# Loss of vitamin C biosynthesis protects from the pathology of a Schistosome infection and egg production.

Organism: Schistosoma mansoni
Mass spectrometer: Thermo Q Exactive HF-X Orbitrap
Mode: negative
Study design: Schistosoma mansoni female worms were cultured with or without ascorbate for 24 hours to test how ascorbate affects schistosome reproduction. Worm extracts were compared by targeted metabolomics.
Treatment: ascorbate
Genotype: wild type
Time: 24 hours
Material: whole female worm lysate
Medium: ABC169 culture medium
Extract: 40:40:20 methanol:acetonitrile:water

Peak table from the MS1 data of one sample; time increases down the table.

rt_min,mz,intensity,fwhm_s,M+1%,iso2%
5.29,239.077,7.6e5,10,12,-
5.29,242.101,6.0e5,9,-,-
5.29,280.068,5.2e5,8,-,-
5.29,131.084,3.6e5,7,-,-
5.29,187.036,2.9e5,8,-,-
5.29,112.986,2.6e5,10,-,-
5.29,144.066,2.5e5,6,-,-
5.29,117.056,2.2e5,9,-,-
5.29,354.170,1.8e5,7,-,-
5.29,141.048,1.8e5,7,-,-
5.29,184.984,1.4e5,9,-,-
5.29,178.026,1.1e5,5,-,-
5.29,223.020,1.1e5,10,-,-
5.31,267.074,9.4e5,10,-,-
5.31,103.040,7.3e5,11,-,-
5.31,177.957,3.4e5,8,-,-
5.31,103.022,2.0e5,7,-,-
5.31,233.030,1.9e5,8,-,-
5.31,237.096,1.7e5,8,-,-
5.31,127.015,1.5e5,131,-,-
5.33,263.041,2.0e6,9,-,-
5.33,217.012,1.7e6,14,-,-
5.33,240.970,9.6e5,29,-,-
5.33,187.001,7.6e5,9,-,-
5.33,242.967,5.9e5,15,-,-
5.33,176.049,3.4e5,11,-,-
5.33,151.040,2.8e5,10,-,-
5.33,251.104,2.4e5,3,-,-
5.33,179.955,2.3e5,6,-,-
5.35,173.009,1.2e6,10,-,-
5.35,287.072,8.0e5,10,-,-
5.35,75.009,5.9e5,7,-,-
5.35,281.051,4.8e5,7,-,-
5.35,239.051,3.5e5,10,-,-
5.35,111.009,3.5e5,6,-,-
5.35,88.004,3.3e5,6,-,-
5.42,297.244,3.4e5,8,-,-
5.44,187.049,1.6e6,10,-,-
5.44,300.491,6.9e5,12,-,-
5.46,291.057,5.8e5,12,-,-
5.46,255.239,3.8e5,20,-,-
5.50,206.994,2.6e6,10,-,-
5.50,88.335,7.5e5,8,-,-
5.50,89.246,7.0e5,18,-,-
5.50,300.494,6.8e5,7,-,-
5.50,222.968,6.5e5,10,-,-
5.50,143.071,5.2e5,49,-,-
5.50,231.036,5.0e5,14,-,-
5.50,77.883,4.1e5,17,-,-
5.50,77.872,4.0e5,10,-,-
5.50,119.037,3.8e5,7,-,-
5.52,95.980,2.3e6,9,-,-
5.52,212.060,2.2e6,7,-,-
5.52,228.925,1.9e6,7,-,-
5.52,199.038,1.8e6,10,-,-
5.52,71.014,1.3e6,6,-,-
5.52,136.069,1.1e6,7,-,-
5.52,114.024,1.0e6,9,-,-
5.52,247.014,9.0e5,10,-,-
5.52,88.803,6.2e5,10,-,-
5.52,77.827,3.7e5,11,-,-
5.54,111.947,2.6e6,8,-,-
5.54,136.042,1.7e6,7,-,-
5.54,225.425,1.6e6,15,-,-
5.54,136.043,1.0e6,7,-,-
5.54,81.953,8.7e5,10,-,-
5.54,306.069,7.8e5,8,-,-
5.56,176.984,6.9e5,9,-,-
5.57,92.051,2.3e6,10,-,-
5.57,447.090,1.6e6,6,-,-
5.57,291.013,1.5e6,6,-,-
5.57,250.017,1.2e6,9,-,-
5.57,284.992,9.9e5,8,-,-
5.57,325.071,7.5e5,6,-,-
5.57,407.050,7.3e5,8,-,-
5.57,242.967,4.6e5,10,-,-
5.57,85.004,4.6e5,7,-,-
5.57,77.815,2.5e5,14,-,-
5.59,307.112,2.3e6,10,-,-
5.59,287.008,2.2e6,12,-,-
5.59,275.018,1.7e6,16,-,-
5.59,268.997,1.1e6,8,-,-
5.59,229.135,7.5e5,11,-,-
5.61,371.036,1.2e6,6,-,-
5.61,257.240,3.5e5,5,-,-
5.63,547.164,1.2e6,5,-,-
5.63,203.023,3.2e5,7,-,-
5.63,199.170,3.0e5,34,-,-
5.63,202.026,2.2e5,7,-,-
5.65,335.069,8.3e5,9,-,-
5.65,316.071,3.7e5,19,-,-
5.65,297.244,3.4e5,15,-,-
5.65,131.035,3.3e5,36,-,-
5.65,281.249,3.2e5,6,-,-
5.67,237.084,2.3e6,6,-,-
5.67,237.080,5.0e5,7,-,-
5.67,429.118,4.9e5,9,-,-
5.67,142.020,4.7e5,10,-,-
5.67,237.074,3.4e5,10,-,-
5.67,74.025,3.3e5,7,-,-
5.69,319.095,2.2e6,10,-,-
5.69,170.833,1.3e6,6,-,-
5.69,237.103,9.5e5,8,-,-
5.69,168.836,7.6e5,6,-,-
5.69,499.168,5.6e5,12,-,-
5.69,130.090,4.8e5,7,-,-
5.69,281.099,3.2e5,11,-,-
5.71,241.217,3.9e5,17,-,-
5.71,269.212,3.7e5,15,-,-
5.71,388.116,2.7e5,9,-,-
5.71,80.339,1.5e5,8,-,-
5.72,103.040,9.6e5,20,-,-
5.72,225.426,6.6e5,9,-,-
5.72,435.139,5.9e5,10,-,-
5.72,127.001,5.8e5,8,-,-
5.72,259.074,5.7e5,11,-,-
5.72,286.062,5.3e5,9,-,-
5.72,136.008,3.8e5,9,-,-
5.72,72.993,2.6e5,12,-,-
5.72,375.134,2.0e5,7,-,-
5.72,176.056,1.9e5,17,-,-
5.72,177.040,1.6e5,16,-,-
5.74,287.058,2.4e6,9,-,-
5.74,75.009,1.9e6,7,-,-
5.74,393.094,6.1e5,6,-,-
5.74,534.238,5.7e5,10,-,-
5.74,137.024,3.6e5,9,-,-
5.74,386.078,3.6e5,5,-,-
5.74,140.986,2.4e5,14,-,-
5.74,93.973,2.2e5,6,-,-
5.74,757.253,2.0e5,9,-,-
5.74,145.051,1.6e5,32,-,-
5.76,513.146,2.5e6,11,20,22
5.76,303.053,2.4e6,6,13,-
5.76,146.046,2.4e6,9,-,-
5.76,237.161,1.9e6,6,24,-
5.76,387.074,1.7e6,6,-,-
5.76,137.036,1.3e6,8,-,-
5.76,309.073,6.6e5,6,-,-
5.76,204.086,6.2e5,15,-,-
5.76,453.166,5.8e5,7,-,-
5.76,227.202,4.7e5,42,-,-
5.76,293.078,3.8e5,9,-,-
5.76,93.046,3.4e5,7,-,-
5.76,389.125,3.4e5,10,-,-
5.76,124.991,3.4e5,6,-,-
5.76,145.062,3.2e5,7,-,-
5.76,114.020,3.0e5,12,-,-
5.76,333.064,2.9e5,5,-,-
5.76,299.092,2.7e5,6,-,-
5.76,285.271,2.6e5,9,-,-
5.76,152.996,2.2e5,6,-,-
5.78,219.032,2.3e6,6,-,-
5.78,137.987,2.3e6,8,-,-
5.78,203.037,2.0e6,8,-,-
5.78,215.067,1.9e6,9,14,-
5.78,144.030,1.3e6,9,-,-
5.78,197.040,1.2e6,23,-,-
5.78,498.176,1.0e6,10,-,-
5.78,126.020,7.7e5,8,-,-
5.78,218.036,6.5e5,6,-,-
5.78,202.041,6.1e5,7,-,-
5.78,175.072,6.1e5,7,-,-
5.78,273.043,6.0e5,7,-,-
5.78,174.017,5.8e5,8,-,-
5.78,448.179,5.5e5,11,-,-
5.78,152.002,5.2e5,6,-,-
5.78,337.044,5.1e5,8,-,-
5.78,302.057,5.0e5,6,-,-
5.78,458.181,4.8e5,10,-,-
5.78,185.057,4.5e5,19,-,-
5.78,256.094,4.5e5,6,-,-
5.78,194.057,4.2e5,8,-,-
5.78,98.025,3.9e5,49,-,-
5.78,173.026,3.7e5,12,-,-
5.78,122.025,2.5e5,14,-,-
5.78,133.033,2.3e5,5,-,-
5.78,129.021,1.2e5,14,-,-
5.80,170.997,1.3e6,7,-,-
5.80,191.020,7.9e5,34,-,-
5.80,99.009,7.2e5,20,-,-
5.80,242.079,6.6e5,15,-,-
5.80,152.886,5.0e5,6,-,-
5.80,293.014,4.2e5,7,-,-
5.80,205.083,4.0e5,11,-,-
5.80,114.936,3.5e5,40,-,-
5.80,376.119,3.4e5,16,-,-
5.80,629.263,2.9e5,7,-,-
5.80,171.831,2.6e5,5,-,-
5.80,249.042,2.6e5,8,-,-
5.80,171.078,1.9e5,10,-,-
5.80,293.114,1.8e5,9,-,-
5.82,276.966,1.7e6,5,-,-
5.82,134.895,1.5e6,10,-,-
5.82,278.964,1.4e6,5,-,-
5.82,311.024,8.9e5,14,-,-
5.82,272.944,7.9e5,3,-,-
5.82,270.946,7.7e5,6,-,-
5.82,136.892,4.5e5,11,-,-
5.82,88.004,4.3e5,19,-,-
5.82,301.014,2.6e5,10,-,-
5.82,203.067,2.4e5,8,-,-
5.82,294.993,2.2e5,10,-,-
5.82,287.008,2.2e5,6,-,-
5.82,239.051,1.8e5,15,-,-
5.82,151.890,1.6e5,10,-,-
5.82,185.155,1.6e5,5,-,-
5.84,300.009,7.6e5,5,-,-
5.84,302.007,7.1e5,5,-,-
5.84,473.088,2.9e5,5,-,-
5.84,118.900,2.8e5,10,-,-
5.84,278.055,2.8e5,9,-,-
5.84,340.998,1.9e5,5,-,-
5.84,660.260,1.5e5,9,-,-
5.84,96.971,1.3e5,7,-,-
5.84,109.041,1.3e5,12,-,-
5.86,150.889,1.9e6,11,-,-
5.86,259.130,1.3e6,16,-,-
5.86,117.001,1.0e6,35,-,-
5.86,127.076,6.7e5,10,-,-
5.86,152.887,6.6e5,7,-,-
5.86,232.094,6.1e5,10,-,-
5.86,135.945,4.8e5,24,-,-
5.86,268.969,3.2e5,5,-,-
5.86,98.969,2.3e5,3,-,-
5.86,137.940,2.2e5,15,-,-
5.86,332.147,1.9e5,14,-,-
5.86,338.999,1.9e5,5,-,-
5.86,83.014,1.7e5,34,-,-
5.86,239.060,1.6e5,16,-,-
5.86,353.009,1.5e5,17,-,-
5.86,272.089,1.4e5,10,-,-
5.86,165.067,1.4e5,5,-,-
5.86,94.998,1.4e5,9,-,-
5.86,135.895,1.4e5,17,-,-
5.86,152.048,1.3e5,8,-,-
5.86,283.030,1.1e5,12,-,-
5.86,243.087,1.1e5,12,-,-
5.88,129.019,1.5e6,32,-,-
5.88,246.057,1.4e6,18,11,34
5.88,173.009,1.3e6,25,-,-
5.88,150.042,1.2e6,8,-,-
5.88,111.009,8.3e5,33,-,-
5.88,245.114,7.3e5,24,-,-
5.88,239.004,6.0e5,8,-,-
5.88,270.967,5.1e5,6,-,-
5.88,287.028,4.9e5,9,-,-
5.88,272.964,3.5e5,5,-,-
5.88,258.921,2.8e5,9,-,-
5.88,313.021,2.8e5,14,-,-
5.88,302.136,2.6e5,16,-,-
5.88,279.099,2.6e5,15,-,-
5.88,195.024,2.0e5,16,-,-
5.88,130.051,1.8e5,31,-,-
5.88,199.038,1.8e5,9,-,-
5.88,293.176,1.7e5,15,-,-
5.88,238.007,1.6e5,5,-,-
5.88,152.939,1.6e5,10,-,-
5.88,223.074,1.5e5,7,-,-
5.88,431.135,1.5e5,20,-,-
5.88,178.026,1.3e5,12,-,-
5.88,160.868,1.1e5,11,-,-
5.88,160.062,1.1e5,12,-,-
5.88,188.016,1.1e5,6,-,-
5.90,187.098,2.4e6,12,9,-
5.90,198.954,7.9e5,8,-,-
5.90,241.094,6.2e5,11,-,-
5.90,131.046,5.9e5,9,-,-
5.90,73.029,5.7e5,36,-,-
5.90,202.083,4.5e5,9,-,-
5.90,252.942,3.7e5,9,-,-
5.90,330.919,3.1e5,9,-,-
5.90,487.153,2.5e5,10,-,-
5.90,158.871,2.1e5,10,-,-
5.90,254.939,2.0e5,7,-,-
5.90,96.009,1.9e5,22,-,-
5.90,158.061,1.8e5,20,-,-
5.90,332.916,1.7e5,11,-,-
5.90,189.077,1.6e5,12,-,-
5.90,125.097,1.5e5,11,-,-
5.90,226.083,1.4e5,10,-,-
5.90,233.030,1.0e5,7,-,-
5.90,320.173,9.6e4,9,-,-
5.91,134.036,2.0e6,24,-,-
5.91,243.062,1.3e6,9,-,-
5.91,108.902,1.3e6,17,-,-
5.91,110.899,9.9e5,16,-,-
5.91,196.065,7.5e5,19,-,-
5.91,112.988,7.3e5,17,-,-
5.91,129.994,7.1e5,12,-,-
5.91,161.057,6.5e5,11,-,-
5.91,285.031,5.4e5,15,-,-
5.91,90.019,4.9e5,17,-,-
5.91,174.964,4.4e5,12,-,-
5.91,126.017,4.4e5,52,-,-
5.91,306.077,3.9e5,12,-,-
5.91,96.922,3.5e5,17,-,-
5.91,215.033,3.4e5,9,-,-
5.91,360.072,3.4e5,10,-,-
5.91,309.171,3.3e5,22,-,-
5.91,224.166,2.6e5,34,-,-
5.91,85.030,2.6e5,23,-,-
5.91,176.961,2.5e5,7,-,-
5.91,125.001,2.2e5,16,-,-
5.91,70.946,2.2e5,9,-,-
5.91,247.119,2.1e5,12,-,-
5.91,248.973,2.0e5,27,-,-
5.91,141.067,1.9e5,16,-,-
5.91,197.958,1.8e5,7,-,-
5.91,282.208,1.7e5,14,-,-
5.91,168.041,1.5e5,10,-,-
5.91,121.033,1.2e5,10,-,-
5.91,221.025,1.2e5,19,-,-
5.93,225.020,2.5e6,14,-,-
5.93,179.029,2.2e6,31,-,-
5.93,168.989,2.0e6,34,-,-
5.93,232.013,1.5e6,24,-,-
5.93,116.025,1.4e6,23,-,-
5.93,229.083,9.7e5,11,11,-
5.93,152.047,7.9e5,12,-,-
5.93,131.991,5.7e5,10,-,-
5.93,234.030,5.4e5,22,-,-
5.93,87.027,3.4e5,17,-,-
5.93,233.020,2.9e5,8,-,-
5.93,211.084,2.8e5,15,-,-
5.93,311.169,2.0e5,27,-,-
5.93,154.869,1.9e5,12,-,-
5.93,94.018,1.8e5,12,-,-
5.93,132.946,1.5e5,24,-,-
5.93,238.109,1.4e5,12,-,-
5.93,92.035,1.2e5,12,-,-
5.93,133.014,1.2e5,10,-,-
5.93,173.968,1.1e5,5,-,-
5.93,146.082,1.1e5,10,-,-
5.95,226.012,8.8e5,34,-,-
5.95,229.014,8.6e5,14,-,-
5.95,74.024,3.7e5,16,-,-
5.95,170.057,3.1e5,15,-,-
5.95,112.896,2.7e5,14,-,-
5.95,150.033,2.6e5,6,-,-
5.95,152.872,2.3e5,16,-,-
5.95,292.072,1.9e5,24,-,-
5.95,72.943,1.8e5,12,-,-
5.95,428.145,1.5e5,15,-,-
5.95,430.142,1.4e5,9,-,-
5.95,217.030,1.1e5,11,-,-
5.95,150.020,1.1e5,19,-,-
5.95,144.067,1.0e5,10,-,-
5.95,95.980,9.2e4,16,-,-
5.95,166.026,9.0e4,11,-,-
5.97,147.030,5.3e5,19,-,-
5.97,117.019,5.0e5,22,-,-
5.97,165.040,3.8e5,10,-,-
5.97,79.957,3.3e5,6,-,-
5.97,94.990,2.9e5,15,-,-
5.97,140.072,2.6e5,16,-,-
5.97,283.192,1.6e5,22,-,-
5.97,187.061,1.4e5,16,-,-
5.97,156.043,1.3e5,7,-,-
5.97,273.125,1.2e5,8,-,-
5.97,127.003,1.1e5,11,-,-
5.99,98.967,2.4e6,20,-,-
5.99,232.033,1.4e6,34,-,-
5.99,234.010,5.0e5,19,-,-
5.99,235.021,4.1e5,8,-,-
5.99,327.182,3.7e5,35,-,-
5.99,145.014,3.7e5,25,-,-
5.99,229.997,3.7e5,22,-,-
5.99,228.010,3.0e5,17,-,-
5.99,184.984,2.3e5,54,-,-
5.99,292.167,1.5e5,7,-,-
5.99,227.060,1.2e5,10,-,-
6.01,139.043,7.8e5,27,-,-
6.01,103.022,4.7e5,27,-,-
6.01,171.832,4.0e5,14,-,-
6.01,132.954,3.9e5,19,-,-
6.01,102.020,3.9e5,20,-,-
6.01,136.863,3.3e5,6,-,-
6.01,351.102,1.9e5,9,-,-
6.01,96.987,1.8e5,18,-,-
6.01,364.155,1.7e5,11,-,-
6.01,176.826,1.5e5,10,-,-
6.01,226.932,1.4e5,14,-,-
6.01,308.187,1.1e5,19,-,-
6.01,125.036,9.2e4,14,-,-
6.01,221.067,8.8e4,9,-,-
6.03,402.117,1.3e6,25,-,-
6.03,169.834,9.7e5,16,-,-
6.03,167.837,9.7e5,17,-,-
6.03,134.865,7.9e5,20,-,-
6.03,229.135,7.0e5,17,22,-
6.03,171.832,3.1e5,5,-,-
6.03,325.184,2.2e5,39,-,-
6.03,143.035,1.8e5,27,-,-
6.03,218.103,1.7e5,28,-,-
6.03,173.829,1.6e5,17,-,-
6.05,132.868,1.3e6,20,-,-
6.05,114.078,1.3e6,8,-,-
6.05,130.957,8.7e5,18,-,-
6.05,208.935,8.1e5,8,-,-
